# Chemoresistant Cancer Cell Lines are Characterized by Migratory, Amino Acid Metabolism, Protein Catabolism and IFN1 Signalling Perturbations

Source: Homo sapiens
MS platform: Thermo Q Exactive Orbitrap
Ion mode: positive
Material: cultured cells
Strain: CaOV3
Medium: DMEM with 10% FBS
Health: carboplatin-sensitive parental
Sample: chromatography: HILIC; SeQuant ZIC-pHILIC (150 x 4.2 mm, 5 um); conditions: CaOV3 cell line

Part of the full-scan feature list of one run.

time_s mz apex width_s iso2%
859 133.0695 1.4e6 30 -
859 297.9216 1.3e6 26 -
859 132.1366 1.3e6 8 -
859 132.0193 1.2e6 8 -
859 1126.8547 1.1e6 5 -
860 358.8934 2.7e6 32 -
860 530.8290 1.8e6 27 -
860 595.9517 1.6e6 8 -
860 350.0256 1.6e6 9 -
860 958.8908 1.3e6 5 -
860 128.9931 1.1e6 25 -
860 296.9011 1.1e6 16 -
860 779.8323 1.0e6 15 -
860 679.9307 1.0e6 7 -
860 511.9707 9.5e5 7 -
861 282.0048 4.0e6 11 -
861 427.9877 1.9e6 8 -
861 980.8726 1.8e6 10 -
861 343.1645 1.5e6 13 -
861 440.1988 1.2e6 9 -
861 657.9511 1.0e6 7 -
862 114.0665 5.1e6 17 -
862 644.9459 1.9e6 13 -
862 812.9086 1.7e6 7 -
862 728.9275 1.6e6 14 -
862 365.9873 1.2e6 9 -
862 387.9694 1.1e6 6 -
863 285.1281 6.2e6 9 -
863 560.9639 4.4e6 13 -
863 358.2447 3.3e6 13 -
863 584.8418 3.2e6 13 -
863 498.9634 2.6e6 12 -
863 128.9719 2.3e6 7 -
863 321.9976 2.1e6 11 -
863 573.9697 2.0e6 9 -
863 790.9276 1.6e6 15 -
863 400.8382 1.6e6 13 -
863 836.7856 1.6e6 7 -
863 774.7867 1.5e6 6 -
863 332.8688 5.6e6 16 -
